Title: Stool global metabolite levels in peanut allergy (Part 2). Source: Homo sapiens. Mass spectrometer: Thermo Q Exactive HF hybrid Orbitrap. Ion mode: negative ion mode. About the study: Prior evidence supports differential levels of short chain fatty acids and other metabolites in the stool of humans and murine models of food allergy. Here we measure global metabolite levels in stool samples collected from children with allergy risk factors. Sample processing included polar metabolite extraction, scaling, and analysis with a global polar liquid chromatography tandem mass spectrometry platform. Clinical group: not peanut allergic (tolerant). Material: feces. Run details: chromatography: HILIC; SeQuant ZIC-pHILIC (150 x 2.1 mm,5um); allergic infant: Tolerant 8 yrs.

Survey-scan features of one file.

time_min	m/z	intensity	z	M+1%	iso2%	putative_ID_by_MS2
9.01	217.1079	9.6e5	1	9	-	C10H17O5-
9.04	128.0708	2.7e6	1	3	-
9.07	116.0479	7.6e5	1	5	-
9.11	323.0984	2.6e6	-	-	-
9.11	248.0598	4.6e5	-	-	-
9.15	116.0707	6.8e7	1	5	-
9.15	191.0556	3.1e6	1	5	-
9.17	222.0405	2.8e6	1	6	-	C10H8NO5-
9.17	122.0846	4.5e5	-	-	-
9.17	119.0340	4.4e5	-	-	-
9.19	216.0875	2.7e6	1	6	-
9.19	249.0615	1.4e6	1	7	-
9.21	105.0183	1.3e7	1	1	-
9.21	149.0448	2.5e6	1	3	-
9.21	116.0930	6.4e5	-	-	-
9.21	116.0475	5.8e5	-	-	-
9.21	165.0764	3.5e5	-	-	-
9.23	290.0883	3.2e6	1	8	1
9.23	215.1398	6.5e5	-	-	-
9.23	227.0228	6.4e5	1	9	-
9.26	311.0983	5.5e5	1	10	-
9.28	215.0558	1.1e6	1	7	-
9.30	159.0655	2.7e7	1	6	-
9.30	177.0399	7.6e6	1	4	-
9.33	115.0586	4.1e5	-	-	-
9.33	453.1724	3.4e5	1	16	-
9.42	114.0550	2.1e7	1	3	-
9.45	179.0556	1.7e7	1	4	1
9.45	200.0561	5.3e5	-	-	-
9.51	190.0716	6.3e5	1	7	-
9.51	187.1084	3.7e5	1	9	-
9.51	180.1091	3.5e5	-	-	-
9.54	243.1238	3.3e6	1	8	-	C12H19O5-
9.54	202.0482	9.4e5	-	-	-
9.54	151.0606	4.2e5	-	-	-
9.54	269.0703	4.1e5	1	9	-
9.54	180.0219	4.0e5	1	10	-
9.54	160.0610	3.6e5	-	-	-
9.57	180.0660	3.8e7	1	10	-
9.57	121.0573	9.4e5	-	-	-
9.57	190.0934	6.9e5	-	-	-
9.57	221.0663	4.9e5	-	-	-
9.57	216.1239	4.2e5	1	8	-
9.62	135.0290	2.0e6	-	-	-
9.67	175.0607	2.6e6	1	4	-
9.67	254.0670	7.2e5	1	11	-
9.67	253.0929	5.3e5	1	8	-
9.69	202.0717	5.9e5	1	7	-
9.69	347.0846	4.5e5	1	11	-
9.71	335.0498	5.8e6	1	6	-	C10H7N8O6-
9.71	173.0814	9.7e5	1	7	-
9.71	217.0463	3.9e5	1	8	-
9.71	245.1142	3.9e5	1	9	-
9.71	293.0879	3.6e5	1	13	-
9.74	167.0204	3.3e7	1	5	-
9.77	167.0592	3.4e5	-	-	-
9.79	250.1297	3.0e6	1	7	-
9.79	129.0550	6.3e5	-	-	-
9.79	283.0782	3.8e5	1	9	-
9.82	177.0399	4.4e6	1	3	-
9.84	359.0844	6.5e5	1	11	-
9.89	412.1459	4.9e5	1	14	-
9.92	191.0557	2.1e7	1	7	1
9.92	165.0399	3.3e6	1	2	-
9.92	149.0449	1.3e6	1	3	-
9.92	303.1198	4.8e5	1	11	-
9.92	383.1194	3.3e5	1	15	-
9.94	190.0718	5.9e5	-	-	-
9.94	131.0342	3.5e5	-	-	-
9.97	135.0290	1.8e6	1	2	-
9.97	371.1195	1.5e6	1	12	2
9.99	188.0561	6.7e5	1	8	-
10.02	172.0609	1.5e7	1	6	-
10.04	164.0380	7.7e6	-	-	-
10.04	71.0127	8.3e5	-	-	-
10.04	242.0516	5.8e5	-	-	-
10.04	177.5508	5.3e5	-	-	-
10.07	113.0235	7.5e5	-	-	-
10.07	356.1100	7.3e5	1	11	-
10.07	367.1050	3.6e5	1	13	-
10.10	221.0664	1.6e6	1	6	-
10.12	311.0984	7.0e5	1	8	-
10.17	215.0326	8.4e6	1	3	33
10.17	177.0764	3.3e5	1	6	-
10.19	96.9687	3.5e6	-	-	-
10.19	189.0400	6.5e5	1	4	-
10.19	185.0218	3.3e5	-	-	-
10.22	102.0550	2.1e6	1	1	-
10.22	98.9658	1.2e6	-	-	-
10.24	202.0718	5.9e6	1	5	-
10.24	235.0459	5.0e6	1	6	-
10.29	201.1242	6.4e5	1	6	-
10.31	138.0188	6.0e6	1	4	-
10.31	274.1047	3.3e5	1	10	-
10.31	230.0667	3.3e5	1	7	-
10.33	245.0432	3.8e5	-	-	-
10.33	94.0288	3.3e5	-	-	-
10.44	112.9847	3.6e5	-	-	-
10.47	308.0988	3.6e5	1	8	-
10.51	100.9846	7.1e5	-	-	-
